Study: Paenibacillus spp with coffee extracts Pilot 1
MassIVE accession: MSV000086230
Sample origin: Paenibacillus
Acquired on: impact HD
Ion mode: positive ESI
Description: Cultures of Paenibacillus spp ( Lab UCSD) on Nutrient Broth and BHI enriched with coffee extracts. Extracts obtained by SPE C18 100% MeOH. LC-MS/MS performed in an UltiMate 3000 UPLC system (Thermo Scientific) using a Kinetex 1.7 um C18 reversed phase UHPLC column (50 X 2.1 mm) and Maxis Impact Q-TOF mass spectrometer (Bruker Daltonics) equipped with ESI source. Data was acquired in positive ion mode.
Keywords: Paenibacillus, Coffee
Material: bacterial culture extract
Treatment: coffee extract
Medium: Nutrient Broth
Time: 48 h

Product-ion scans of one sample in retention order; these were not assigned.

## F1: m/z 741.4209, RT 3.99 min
227.102(11.3%) | 255.098(51.0%) | 256.102(8.6%) | 283.095(100.0%) | 284.099(17.7%) | 380.153(82.7%) | 381.156(22.9%) | 465.245(8.6%) | 493.241(20.0%) | 494.243(6.8%)

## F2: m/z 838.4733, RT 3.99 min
120.054(2.2%) | 136.052(2.4%) | 229.138(2.3%) | 612.297(3.0%) | 679.379(2.4%) | 725.384(15.4%) | 726.391(5.6%) | 835.418(3.2%) | 836.421(1.8%) | 838.472(100.0%)

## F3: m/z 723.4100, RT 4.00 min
86.065(20.3%) | 120.053(30.0%) | 129.076(24.1%) | 227.103(18.4%) | 229.141(18.7%) | 255.099(73.4%) | 283.093(100.0%) | 284.099(17.7%) | 380.153(59.7%) | 381.156(23.5%)

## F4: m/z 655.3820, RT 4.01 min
70.032(25.6%) | 183.129(82.8%) | 184.133(8.5%) | 211.126(34.9%) | 228.154(75.5%) | 229.153(8.8%) | 281.137(100.0%) | 282.140(19.2%) | 428.213(25.9%) | 429.215(8.2%)

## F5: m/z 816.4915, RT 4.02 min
86.066(16.4%) | 136.051(100.0%) | 137.054(12.2%) | 245.170(10.2%) | 338.198(45.1%) | 473.272(29.0%) | 501.267(70.8%) | 502.271(19.3%) | 572.307(43.8%) | 573.310(12.1%)

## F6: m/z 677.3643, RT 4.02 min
86.066(2.9%) | 120.055(2.6%) | 183.130(2.1%) | 229.137(2.3%) | 250.138(2.2%) | 422.200(4.7%) | 494.270(24.4%) | 495.275(6.2%) | 632.341(2.2%) | 677.364(100.0%)

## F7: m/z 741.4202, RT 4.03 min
183.127(10.7%) | 227.103(13.3%) | 229.137(15.3%) | 255.099(60.4%) | 256.101(9.2%) | 283.095(100.0%) | 284.099(16.4%) | 380.153(89.1%) | 381.156(18.2%) | 493.238(19.3%)

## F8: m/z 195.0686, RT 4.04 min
83.029(9.2%) | 109.012(5.8%) | 110.043(26.7%) | 123.017(15.8%) | 138.042(100.0%) | 139.044(4.3%) | 195.068(27.3%)

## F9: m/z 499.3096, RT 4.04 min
70.032(7.5%) | 86.065(100.0%) | 110.044(7.0%) | 120.055(11.2%) | 132.078(7.9%) | 156.079(27.9%) | 157.112(9.3%) | 195.068(10.9%) | 245.170(13.3%) | 255.120(17.2%)

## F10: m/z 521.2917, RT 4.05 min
86.066(7.6%) | 110.044(5.6%) | 129.077(4.7%) | 295.115(52.2%) | 296.117(8.6%) | 338.194(6.5%) | 362.198(10.6%) | 408.205(100.0%) | 409.208(21.1%) | 521.292(79.1%)

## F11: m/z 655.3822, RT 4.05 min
70.032(34.2%) | 86.065(20.5%) | 120.054(18.2%) | 183.129(53.5%) | 211.127(32.4%) | 228.154(53.0%) | 229.138(31.8%) | 281.137(100.0%) | 282.140(20.1%) | 428.211(27.8%)

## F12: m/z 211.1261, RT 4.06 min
70.031(21.0%) | 98.031(20.3%) | 110.044(26.0%) | 138.104(13.8%) | 154.051(21.0%) | 167.039(18.9%) | 168.045(8.5%) | 169.055(100.0%) | 193.056(65.0%) | 211.126(16.2%)

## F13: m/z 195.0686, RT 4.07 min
83.029(7.9%) | 109.011(4.0%) | 110.044(26.7%) | 123.017(17.6%) | 138.042(100.0%) | 195.069(27.7%)

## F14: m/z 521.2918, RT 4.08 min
86.066(7.6%) | 110.043(12.6%) | 120.055(13.0%) | 129.078(8.1%) | 295.114(52.9%) | 296.117(11.1%) | 362.196(7.5%) | 408.203(100.0%) | 409.206(26.5%) | 521.292(77.4%)

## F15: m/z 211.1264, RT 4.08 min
70.032(32.3%) | 98.030(45.7%) | 110.044(43.2%) | 114.064(23.0%) | 138.102(39.1%) | 139.063(30.2%) | 154.051(38.3%) | 169.055(100.0%) | 193.057(58.8%) | 211.126(53.7%)

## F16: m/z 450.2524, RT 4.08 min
110.044(22.4%) | 120.054(23.0%) | 160.055(28.7%) | 195.068(26.8%) | 207.094(45.0%) | 224.074(24.4%) | 337.013(29.1%) | 337.163(100.0%) | 338.168(33.2%) | 450.252(65.5%)

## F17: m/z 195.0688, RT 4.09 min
83.029(8.3%) | 109.012(4.6%) | 110.043(26.2%) | 123.017(15.6%) | 138.042(100.0%) | 195.068(28.6%)

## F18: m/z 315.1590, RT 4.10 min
103.026(5.0%) | 105.042(5.9%) | 137.047(6.0%) | 138.054(35.0%) | 151.063(6.1%) | 152.070(5.3%) | 167.097(100.0%) | 168.099(11.5%) | 271.166(6.1%) | 315.158(6.0%)

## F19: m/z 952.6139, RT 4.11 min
225.106(47.0%) | 338.198(91.7%) | 437.269(72.7%) | 520.310(80.6%) | 538.316(38.1%) | 619.378(100.0%) | 620.383(29.1%) | 708.432(68.7%) | 949.580(97.6%) | 950.583(69.4%)

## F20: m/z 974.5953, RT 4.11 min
86.065(2.2%) | 229.138(1.5%) | 338.197(2.1%) | 709.436(1.8%) | 861.511(3.0%) | 971.569(1.8%) | 972.409(1.6%) | 972.506(1.6%) | 972.565(2.2%) | 974.596(100.0%)

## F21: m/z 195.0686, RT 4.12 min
83.029(8.0%) | 109.012(5.1%) | 110.044(26.4%) | 123.016(16.9%) | 138.042(100.0%) | 195.068(22.9%)

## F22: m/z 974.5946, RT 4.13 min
86.064(3.2%) | 211.125(3.3%) | 229.140(5.7%) | 251.126(9.6%) | 463.289(3.4%) | 527.280(3.9%) | 546.316(3.7%) | 645.397(3.2%) | 734.453(7.2%) | 974.596(100.0%)

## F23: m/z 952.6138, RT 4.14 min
225.108(43.3%) | 338.197(100.0%) | 437.271(73.9%) | 520.311(68.8%) | 538.319(37.5%) | 619.379(94.3%) | 620.388(36.7%) | 708.437(65.8%) | 949.582(61.6%) | 950.585(37.3%)

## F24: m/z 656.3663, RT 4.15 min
70.032(13.3%) | 183.129(5.2%) | 229.138(100.0%) | 230.141(13.0%) | 281.137(42.0%) | 282.140(7.5%)

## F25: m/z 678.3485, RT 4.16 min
229.139(6.7%) | 245.103(2.6%) | 382.165(8.2%) | 422.199(7.7%) | 468.207(4.6%) | 495.254(12.0%) | 564.278(2.6%) | 565.261(45.9%) | 566.264(15.2%) | 678.349(100.0%)

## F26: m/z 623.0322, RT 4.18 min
331.944(13.8%) | 393.964(27.3%) | 413.971(16.0%) | 415.967(12.6%) | 455.983(20.2%) | 475.989(26.3%) | 477.985(40.3%) | 540.004(100.0%) | 558.015(32.4%) | 623.032(82.3%)

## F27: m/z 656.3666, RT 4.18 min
70.032(13.2%) | 183.129(6.4%) | 184.087(6.1%) | 229.138(100.0%) | 230.141(13.4%) | 281.137(45.3%) | 282.139(9.5%)

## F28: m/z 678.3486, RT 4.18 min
86.066(6.4%) | 120.054(5.7%) | 229.138(21.4%) | 382.165(10.2%) | 422.194(8.0%) | 468.203(6.4%) | 495.253(11.4%) | 565.262(49.3%) | 566.266(15.1%) | 678.346(100.0%)

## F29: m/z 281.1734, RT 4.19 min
84.049(12.5%) | 98.946(14.6%) | 110.043(25.2%) | 152.072(13.2%) | 156.055(11.6%) | 167.096(100.0%) | 209.147(48.2%) | 235.101(14.5%) | 266.148(10.9%) | 281.172(45.6%)

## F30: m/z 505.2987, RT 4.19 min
132.056(17.7%) | 150.068(77.1%) | 178.066(39.5%) | 195.069(17.9%) | 208.126(18.2%) | 219.132(23.0%) | 236.124(66.5%) | 264.120(18.4%) | 349.214(100.0%) | 350.215(24.2%)

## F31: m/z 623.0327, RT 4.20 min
331.943(13.4%) | 393.964(24.8%) | 413.971(17.3%) | 415.966(14.0%) | 455.982(20.8%) | 475.987(21.5%) | 477.985(38.4%) | 540.003(100.0%) | 558.015(30.8%) | 623.031(75.3%)

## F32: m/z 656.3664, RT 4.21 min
70.032(12.8%) | 86.065(4.9%) | 183.128(11.3%) | 184.088(6.5%) | 195.067(4.7%) | 229.138(100.0%) | 230.143(15.7%) | 253.142(5.1%) | 281.136(36.1%) | 282.139(6.2%)

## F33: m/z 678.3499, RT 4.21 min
120.054(7.8%) | 182.097(9.9%) | 210.094(9.5%) | 229.138(41.5%) | 307.154(7.5%) | 382.165(7.2%) | 495.255(15.2%) | 565.261(45.6%) | 566.264(16.1%) | 678.348(100.0%)

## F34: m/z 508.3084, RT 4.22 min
110.044(28.8%) | 120.056(22.1%) | 150.068(62.7%) | 178.065(44.5%) | 195.069(52.6%) | 236.124(83.7%) | 237.128(19.5%) | 349.215(100.0%) | 350.216(30.4%) | 508.311(28.8%)

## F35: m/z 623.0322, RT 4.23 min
331.944(13.3%) | 393.963(22.1%) | 413.971(15.6%) | 415.966(13.7%) | 455.982(18.8%) | 475.990(24.5%) | 477.985(39.2%) | 540.004(100.0%) | 558.014(30.4%) | 623.032(75.8%)

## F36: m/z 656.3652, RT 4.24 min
70.031(29.1%) | 120.054(17.6%) | 129.076(11.2%) | 136.052(10.7%) | 183.128(10.3%) | 229.138(100.0%) | 230.143(18.0%) | 281.138(43.0%) | 653.297(12.1%) | 654.341(14.8%)

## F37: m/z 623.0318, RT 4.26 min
331.944(14.3%) | 393.963(25.2%) | 413.970(16.5%) | 415.967(14.4%) | 455.983(19.9%) | 475.989(24.0%) | 477.985(40.1%) | 540.004(100.0%) | 558.014(33.5%) | 623.031(77.1%)

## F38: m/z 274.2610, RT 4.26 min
70.032(11.8%) | 91.024(12.3%) | 120.054(10.3%) | 129.043(11.9%) | 191.067(12.7%) | 203.069(14.5%) | 205.080(14.6%) | 233.116(11.4%) | 256.250(13.8%) | 274.261(100.0%)

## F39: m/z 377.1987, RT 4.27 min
72.048(13.2%) | 84.050(12.7%) | 86.064(8.3%) | 103.026(11.3%) | 110.044(19.4%) | 120.054(100.0%) | 129.077(17.2%) | 195.069(10.3%) | 231.105(11.6%) | 375.202(11.9%)

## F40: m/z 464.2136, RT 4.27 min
86.066(19.0%) | 110.043(16.1%) | 120.054(25.1%) | 187.066(100.0%) | 188.070(27.1%) | 193.113(26.7%) | 221.110(18.5%) | 246.132(16.0%) | 351.180(21.3%) | 464.211(23.9%)

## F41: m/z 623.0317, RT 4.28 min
331.944(14.0%) | 393.964(24.2%) | 413.970(15.4%) | 415.966(14.3%) | 455.982(19.9%) | 475.990(24.5%) | 477.986(38.3%) | 540.004(100.0%) | 558.015(35.0%) | 623.031(73.7%)

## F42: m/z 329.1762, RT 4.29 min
103.026(8.1%) | 105.041(10.5%) | 120.054(8.4%) | 127.013(10.5%) | 137.047(13.5%) | 151.062(10.3%) | 152.071(30.8%) | 179.099(9.7%) | 181.113(100.0%) | 182.118(13.4%)

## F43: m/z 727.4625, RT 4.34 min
157.111(12.5%) | 295.154(27.9%) | 313.165(50.2%) | 384.242(12.9%) | 394.227(75.9%) | 395.229(17.9%) | 412.238(100.0%) | 413.241(24.5%) | 483.277(64.3%) | 484.281(19.5%)

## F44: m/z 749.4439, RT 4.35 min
523.273(4.8%) | 590.348(2.9%) | 592.331(1.4%) | 618.347(1.8%) | 636.358(21.1%) | 637.361(7.9%) | 638.364(1.6%) | 705.418(1.9%) | 731.437(1.3%) | 749.444(100.0%)

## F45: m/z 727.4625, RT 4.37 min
72.048(18.2%) | 295.154(33.6%) | 313.164(60.1%) | 384.241(14.0%) | 394.226(80.5%) | 395.229(16.1%) | 412.237(100.0%) | 413.239(22.3%) | 483.277(60.5%) | 484.282(19.5%)

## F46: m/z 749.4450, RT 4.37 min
523.273(4.6%) | 590.350(4.2%) | 591.354(1.6%) | 592.334(2.0%) | 618.343(2.2%) | 636.358(23.1%) | 637.361(8.6%) | 705.422(2.1%) | 731.433(1.7%) | 749.443(100.0%)

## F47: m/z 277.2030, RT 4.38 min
91.023(13.6%) | 105.041(37.5%) | 117.043(23.9%) | 179.065(15.5%) | 191.066(24.5%) | 192.070(13.6%) | 205.083(18.4%) | 218.093(15.5%) | 259.073(100.0%) | 260.074(25.3%)

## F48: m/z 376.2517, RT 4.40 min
126.029(4.2%) | 208.126(6.8%) | 209.110(24.8%) | 218.111(11.4%) | 275.163(16.2%) | 292.190(33.8%) | 293.176(18.4%) | 302.175(39.3%) | 303.178(9.0%) | 376.251(100.0%)

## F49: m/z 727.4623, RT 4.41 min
295.154(29.2%) | 313.165(58.3%) | 394.226(70.7%) | 395.228(20.8%) | 398.234(68.0%) | 412.237(100.0%) | 413.241(24.5%) | 416.211(16.4%) | 483.277(63.2%) | 484.280(16.5%)

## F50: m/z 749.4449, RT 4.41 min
376.251(45.6%) | 377.255(8.9%) | 394.262(3.8%) | 398.234(22.1%) | 399.238(4.6%) | 523.271(5.1%) | 590.348(4.4%) | 636.357(24.3%) | 637.360(6.7%) | 749.444(100.0%)

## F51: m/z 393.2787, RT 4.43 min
120.053(7.6%) | 209.110(7.1%) | 292.191(9.1%) | 293.175(8.3%) | 302.175(16.2%) | 303.180(4.6%) | 358.236(4.1%) | 376.251(100.0%) | 377.254(30.1%)

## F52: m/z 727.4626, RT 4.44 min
72.049(17.7%) | 295.156(21.4%) | 313.164(35.2%) | 394.226(51.9%) | 398.234(100.0%) | 399.239(24.9%) | 412.236(83.3%) | 413.240(21.7%) | 416.210(20.8%) | 483.279(40.1%)

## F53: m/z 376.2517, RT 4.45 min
208.127(8.6%) | 209.111(36.3%) | 218.111(13.7%) | 275.163(20.2%) | 292.190(44.2%) | 293.174(21.4%) | 294.179(5.2%) | 302.174(46.4%) | 303.178(12.1%) | 376.251(100.0%)

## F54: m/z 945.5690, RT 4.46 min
211.125(1.6%) | 310.202(1.5%) | 320.151(1.7%) | 393.242(5.6%) | 534.328(2.4%) | 633.395(2.3%) | 832.481(7.3%) | 833.488(2.0%) | 942.493(1.6%) | 945.569(100.0%)

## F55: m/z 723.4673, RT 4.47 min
86.065(47.4%) | 173.071(33.3%) | 286.164(5.5%) | 297.206(15.9%) | 325.202(100.0%) | 326.205(20.2%) | 394.228(7.3%) | 412.236(5.9%) | 438.291(65.9%) | 439.295(18.8%)

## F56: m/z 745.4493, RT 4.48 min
86.065(1.6%) | 211.127(1.4%) | 229.135(1.3%) | 534.322(1.8%) | 545.363(2.7%) | 546.370(1.7%) | 636.351(2.0%) | 688.433(3.0%) | 689.434(1.8%) | 745.450(100.0%)

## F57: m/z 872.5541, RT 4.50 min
86.066(15.4%) | 155.058(7.4%) | 214.126(10.4%) | 320.150(36.4%) | 321.153(5.5%) | 327.218(100.0%) | 328.221(18.0%) | 440.307(68.5%) | 441.310(19.4%) | 553.392(10.3%)

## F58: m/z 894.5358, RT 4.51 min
136.051(1.8%) | 245.115(2.1%) | 327.220(2.1%) | 371.200(2.2%) | 437.187(9.8%) | 438.194(4.3%) | 478.276(1.8%) | 747.466(12.0%) | 892.517(4.4%) | 894.536(100.0%)

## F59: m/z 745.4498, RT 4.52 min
119.059(4.6%) | 195.067(5.5%) | 337.224(4.6%) | 437.188(100.0%) | 438.191(6.4%) | 745.450(52.3%)

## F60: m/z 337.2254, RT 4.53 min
70.033(7.7%) | 84.050(9.3%) | 110.043(22.9%) | 116.962(7.2%) | 120.054(11.5%) | 129.076(15.1%) | 150.103(8.6%) | 256.950(10.4%) | 309.214(10.8%) | 337.225(100.0%)

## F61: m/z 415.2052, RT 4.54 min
91.025(4.5%) | 107.057(12.0%) | 110.043(7.2%) | 119.059(100.0%) | 120.062(12.5%) | 135.055(15.4%) | 241.097(8.0%) | 259.108(21.6%) | 353.192(8.2%) | 371.202(18.7%)

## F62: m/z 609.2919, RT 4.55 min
107.058(5.1%) | 119.059(59.8%) | 120.061(6.2%) | 135.056(19.6%) | 138.043(8.0%) | 195.069(100.0%) | 196.071(14.0%) | 348.220(7.4%)

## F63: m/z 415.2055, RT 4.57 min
107.057(8.4%) | 119.059(100.0%) | 120.061(12.7%) | 135.056(12.3%) | 241.096(7.5%) | 259.069(9.7%) | 259.107(17.2%) | 353.190(23.7%) | 354.191(5.7%) | 371.201(30.4%)

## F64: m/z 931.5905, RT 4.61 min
377.174(1.6%) | 438.294(1.3%) | 800.486(1.2%) | 818.502(5.3%) | 819.512(2.1%) | 887.564(1.1%) | 913.580(1.1%) | 928.562(1.1%) | 929.568(1.3%) | 931.589(100.0%)

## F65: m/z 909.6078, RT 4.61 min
182.097(70.5%) | 295.190(91.8%) | 394.263(66.9%) | 477.302(100.0%) | 478.308(24.7%) | 495.315(46.5%) | 576.373(91.0%) | 577.377(37.4%) | 665.424(52.1%) | 666.427(24.7%)

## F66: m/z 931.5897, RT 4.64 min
155.059(2.3%) | 325.201(6.9%) | 326.203(2.3%) | 377.172(10.8%) | 378.176(3.4%) | 438.291(7.2%) | 439.293(4.0%) | 818.502(6.1%) | 819.508(1.9%) | 931.589(100.0%)

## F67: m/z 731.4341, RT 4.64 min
388.215(1.6%) | 459.254(2.0%) | 505.258(7.2%) | 506.269(1.6%) | 520.310(2.5%) | 572.341(5.0%) | 618.348(28.1%) | 619.349(8.6%) | 620.354(1.8%) | 731.432(100.0%)

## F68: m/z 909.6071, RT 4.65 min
182.098(68.1%) | 295.190(95.8%) | 394.263(74.3%) | 477.304(96.7%) | 495.314(42.0%) | 576.374(100.0%) | 577.377(31.3%) | 594.383(30.1%) | 665.424(65.1%) | 666.425(27.7%)

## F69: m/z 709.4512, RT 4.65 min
72.048(14.9%) | 157.112(13.9%) | 185.110(8.5%) | 295.154(85.6%) | 296.158(18.3%) | 366.232(9.3%) | 394.226(100.0%) | 395.228(22.9%) | 465.266(33.3%) | 466.268(8.4%)

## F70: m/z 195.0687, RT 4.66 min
83.029(7.5%) | 109.011(4.6%) | 110.044(25.2%) | 123.017(20.5%) | 138.042(100.0%) | 139.044(4.4%) | 195.069(25.6%)

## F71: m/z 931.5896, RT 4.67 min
86.066(6.2%) | 155.059(3.5%) | 325.204(17.4%) | 326.201(3.2%) | 377.174(21.5%) | 378.177(9.5%) | 438.291(13.3%) | 439.293(6.6%) | 818.506(5.3%) | 931.589(100.0%)

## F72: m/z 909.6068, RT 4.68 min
182.097(69.8%) | 295.190(100.0%) | 394.263(72.1%) | 477.302(80.5%) | 478.305(25.4%) | 495.315(45.0%) | 576.374(98.5%) | 577.375(27.8%) | 594.385(28.0%) | 665.423(66.4%)

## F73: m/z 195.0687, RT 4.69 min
83.029(7.8%) | 109.012(4.8%) | 110.043(25.8%) | 123.016(17.7%) | 138.042(100.0%) | 195.068(26.8%)

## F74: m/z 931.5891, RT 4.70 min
86.065(7.5%) | 325.205(10.4%) | 377.175(21.5%) | 378.177(9.4%) | 438.291(9.6%) | 439.293(5.5%) | 927.559(9.7%) | 928.565(10.3%) | 929.561(7.0%) | 931.588(100.0%)

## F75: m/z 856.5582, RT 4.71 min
86.065(19.3%) | 155.058(10.9%) | 198.130(14.5%) | 311.222(100.0%) | 312.226(13.9%) | 320.151(37.0%) | 321.152(7.9%) | 424.311(66.6%) | 425.318(13.3%) | 537.400(6.6%)

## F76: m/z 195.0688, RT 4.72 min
83.030(7.6%) | 109.012(4.2%) | 110.043(27.6%) | 123.017(17.1%) | 138.042(100.0%) | 195.069(25.9%)

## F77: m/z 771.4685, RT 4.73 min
70.032(10.2%) | 86.065(16.5%) | 127.061(4.8%) | 155.059(24.5%) | 156.061(5.6%) | 166.064(5.5%) | 223.091(6.3%) | 320.149(100.0%) | 321.154(20.9%) | 339.219(20.0%)

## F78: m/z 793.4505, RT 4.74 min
320.150(3.6%) | 337.267(4.2%) | 455.222(2.0%) | 568.310(1.9%) | 646.380(22.9%) | 647.381(8.9%) | 648.380(3.3%) | 791.402(2.0%) | 791.463(3.2%) | 793.449(100.0%)

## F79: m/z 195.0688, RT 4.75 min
83.029(7.9%) | 109.012(4.3%) | 110.044(24.2%) | 123.017(14.9%) | 138.042(100.0%) | 195.069(24.6%)

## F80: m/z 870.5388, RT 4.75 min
86.065(22.8%) | 155.059(15.9%) | 297.206(11.8%) | 320.150(89.6%) | 321.153(16.0%) | 325.202(100.0%) | 326.205(17.0%) | 438.291(94.0%) | 439.292(22.2%) | 551.379(16.6%)

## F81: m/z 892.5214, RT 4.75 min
295.191(0.9%) | 320.150(1.5%) | 325.201(1.2%) | 439.292(0.7%) | 477.298(0.8%) | 545.367(0.8%) | 745.448(12.2%) | 746.452(6.0%) | 747.459(1.2%) | 892.521(100.0%)

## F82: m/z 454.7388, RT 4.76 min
120.054(75.8%) | 329.686(14.9%) | 352.690(64.9%) | 353.192(34.3%) | 358.198(21.3%) | 358.701(10.3%) | 381.201(100.0%) | 381.704(60.4%) | 382.204(18.1%) | 454.738(18.7%)

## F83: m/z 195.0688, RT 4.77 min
83.029(7.6%) | 109.012(4.1%) | 110.044(27.3%) | 123.017(16.2%) | 138.042(100.0%) | 195.068(22.9%)

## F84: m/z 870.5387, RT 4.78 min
86.065(23.5%) | 155.059(16.5%) | 297.204(12.8%) | 320.150(88.3%) | 321.152(16.5%) | 325.202(100.0%) | 326.206(15.9%) | 438.291(85.5%) | 439.294(21.9%) | 551.378(12.8%)

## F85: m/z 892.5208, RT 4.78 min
182.099(0.6%) | 320.154(0.9%) | 325.199(1.0%) | 438.291(0.8%) | 545.367(0.8%) | 681.399(0.6%) | 745.450(14.9%) | 746.452(4.7%) | 747.459(1.3%) | 892.520(100.0%)

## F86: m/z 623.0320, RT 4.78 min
331.943(12.6%) | 393.964(24.8%) | 413.970(16.5%) | 415.966(15.6%) | 455.982(21.5%) | 475.991(23.5%) | 477.985(35.5%) | 540.004(100.0%) | 558.015(31.3%) | 623.031(77.4%)

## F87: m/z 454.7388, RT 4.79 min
120.054(100.0%) | 256.130(10.6%) | 330.186(17.3%) | 352.690(66.6%) | 353.195(33.4%) | 358.197(18.4%) | 381.202(97.6%) | 381.702(61.1%) | 382.206(21.3%) | 454.739(29.2%)

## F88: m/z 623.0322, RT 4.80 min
331.943(12.4%) | 393.964(27.7%) | 413.971(18.5%) | 415.967(15.6%) | 455.983(20.0%) | 475.990(24.2%) | 477.985(39.2%) | 540.004(100.0%) | 558.015(33.5%) | 623.032(76.5%)

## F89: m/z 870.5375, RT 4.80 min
86.065(24.4%) | 155.059(15.0%) | 297.206(12.7%) | 320.150(87.2%) | 321.153(13.0%) | 325.202(100.0%) | 326.205(16.8%) | 438.291(82.9%) | 439.293(20.5%) | 551.378(13.6%)

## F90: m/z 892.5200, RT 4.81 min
235.127(2.4%) | 320.149(2.9%) | 325.204(0.9%) | 348.222(1.4%) | 461.309(1.5%) | 534.323(0.9%) | 745.450(14.3%) | 746.453(6.5%) | 747.458(1.2%) | 892.519(100.0%)

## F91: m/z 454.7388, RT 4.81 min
86.065(13.5%) | 120.055(57.7%) | 349.174(13.5%) | 352.690(52.8%) | 353.189(32.6%) | 358.199(17.0%) | 358.701(13.3%) | 381.202(100.0%) | 381.704(58.0%) | 454.737(16.6%)

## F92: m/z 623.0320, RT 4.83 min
331.944(13.3%) | 393.964(23.1%) | 413.971(16.3%) | 415.967(13.3%) | 455.983(21.1%) | 475.990(23.9%) | 477.985(39.1%) | 540.004(100.0%) | 558.015(33.6%) | 623.032(72.4%)

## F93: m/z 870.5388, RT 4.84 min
86.066(34.6%) | 155.058(27.4%) | 297.204(20.6%) | 320.149(100.0%) | 321.154(15.9%) | 325.202(98.5%) | 326.204(15.6%) | 438.290(89.9%) | 439.293(21.5%) | 551.377(11.2%)

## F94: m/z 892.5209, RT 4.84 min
70.033(4.7%) | 235.129(20.0%) | 236.132(5.6%) | 320.150(31.2%) | 348.217(20.8%) | 349.212(6.3%) | 461.304(18.6%) | 462.301(5.9%) | 745.460(12.8%) | 892.520(100.0%)

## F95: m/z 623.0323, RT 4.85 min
331.944(14.3%) | 393.964(25.3%) | 413.973(16.3%) | 415.967(16.5%) | 455.983(21.1%) | 475.990(24.6%) | 477.985(41.0%) | 540.004(100.0%) | 558.016(34.9%) | 623.032(72.9%)

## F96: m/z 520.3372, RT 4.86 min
86.067(4.9%) | 104.079(24.6%) | 124.973(8.8%) | 184.054(100.0%) | 185.055(6.5%) | 195.068(9.0%) | 520.333(5.9%)

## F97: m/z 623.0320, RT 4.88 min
331.943(15.1%) | 393.964(22.8%) | 413.970(13.4%) | 415.966(13.2%) | 455.981(21.2%) | 475.990(21.8%) | 477.984(40.5%) | 540.004(100.0%) | 558.015(35.1%) | 623.031(73.0%)

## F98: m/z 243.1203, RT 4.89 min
98.030(7.2%) | 98.946(100.0%) | 116.959(32.2%) | 120.053(11.6%) | 134.971(24.6%) | 152.984(7.8%)

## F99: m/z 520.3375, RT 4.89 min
72.049(4.1%) | 86.066(11.8%) | 104.080(15.2%) | 110.044(4.1%) | 120.055(5.6%) | 124.973(8.0%) | 146.959(5.1%) | 184.053(100.0%) | 195.070(6.2%) | 520.333(4.9%)

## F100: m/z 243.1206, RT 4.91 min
70.031(4.4%) | 98.946(100.0%) | 116.959(43.4%) | 120.052(15.2%) | 124.060(7.7%) | 134.972(27.5%) | 139.978(4.1%) | 152.985(8.6%) | 154.051(9.6%) | 172.086(4.7%)

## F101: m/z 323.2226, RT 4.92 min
194.121(7.3%) | 209.148(100.0%) | 210.150(10.1%) | 277.215(4.7%) | 323.223(31.0%)

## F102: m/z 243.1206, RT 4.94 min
70.032(6.9%) | 91.023(4.3%) | 98.946(100.0%) | 116.958(33.0%) | 120.053(5.9%) | 134.972(20.1%) | 154.051(18.9%)

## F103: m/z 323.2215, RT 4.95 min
84.048(5.1%) | 104.966(5.8%) | 120.054(5.6%) | 129.076(5.3%) | 137.048(4.2%) | 194.122(10.0%) | 208.138(4.3%) | 209.147(100.0%) | 210.151(9.2%) | 323.222(29.1%)

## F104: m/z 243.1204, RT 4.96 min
90.948(4.2%) | 91.026(6.1%) | 98.030(9.4%) | 98.946(100.0%) | 116.960(35.3%) | 120.055(8.7%) | 134.972(19.7%) | 154.049(6.9%)

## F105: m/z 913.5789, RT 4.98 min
182.101(2.3%) | 195.072(1.7%) | 366.265(2.8%) | 479.358(1.3%) | 570.374(1.5%) | 578.387(1.9%) | 782.475(1.7%) | 800.493(6.9%) | 801.501(2.5%) | 913.578(100.0%)

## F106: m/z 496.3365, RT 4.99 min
86.065(8.6%) | 104.079(28.2%) | 110.043(4.1%) | 124.974(11.0%) | 184.054(100.0%) | 185.055(5.6%) | 195.070(4.9%) | 496.340(4.6%)

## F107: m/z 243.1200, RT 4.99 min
90.945(7.7%) | 98.946(100.0%) | 116.958(44.7%) | 120.056(15.9%) | 124.062(10.5%) | 134.971(19.1%) | 141.040(6.5%) | 152.984(5.9%) | 154.051(19.3%) | 197.073(7.1%)

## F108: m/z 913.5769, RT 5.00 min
195.070(3.5%) | 437.262(1.0%) | 499.289(1.3%) | 800.490(6.3%) | 801.505(3.2%) | 909.549(1.1%) | 910.564(1.3%) | 913.577(100.0%)

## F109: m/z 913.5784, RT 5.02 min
182.104(1.1%) | 295.198(1.1%) | 365.231(1.2%) | 499.277(1.5%) | 754.483(1.2%) | 800.500(3.7%) | 801.491(3.2%) | 913.579(100.0%)

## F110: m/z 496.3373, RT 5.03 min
104.078(19.0%) | 124.974(6.0%) | 184.053(100.0%) | 258.095(4.4%) | 441.217(4.3%) | 478.328(6.7%) | 496.337(12.2%)

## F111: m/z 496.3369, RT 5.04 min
84.049(5.0%) | 86.066(19.1%) | 104.078(24.6%) | 120.054(8.6%) | 124.974(6.1%) | 136.052(4.4%) | 162.994(5.2%) | 184.054(100.0%) | 185.053(6.2%) | 195.071(12.5%)

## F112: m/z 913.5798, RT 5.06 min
295.188(5.1%) | 317.157(3.1%) | 782.480(5.1%) | 800.498(6.4%) | 913.579(100.0%)

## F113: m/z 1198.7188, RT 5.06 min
233.109(5.2%) | 1194.682(11.6%) | 1195.707(16.7%) | 1196.682(7.4%) | 1198.717(100.0%)

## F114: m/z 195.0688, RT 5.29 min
83.029(8.6%) | 109.011(4.2%) | 110.044(27.6%) | 123.017(16.7%) | 138.042(100.0%) | 139.045(4.4%) | 195.069(27.3%)

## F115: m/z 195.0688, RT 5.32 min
83.029(11.2%) | 109.012(4.9%) | 110.044(30.0%) | 123.017(16.3%) | 138.042(100.0%) | 195.068(25.5%)

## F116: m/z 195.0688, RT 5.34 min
83.029(9.3%) | 109.011(5.7%) | 110.043(24.0%) | 123.017(15.7%) | 138.042(100.0%) | 139.045(4.8%) | 195.069(22.9%)

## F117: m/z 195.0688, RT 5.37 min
83.029(7.1%) | 109.011(5.1%) | 110.044(25.3%) | 123.016(18.2%) | 138.042(100.0%) | 195.068(22.6%)

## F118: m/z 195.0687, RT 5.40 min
83.029(7.9%) | 109.012(4.3%) | 110.043(24.8%) | 123.017(17.7%) | 138.042(100.0%) | 195.069(23.6%)
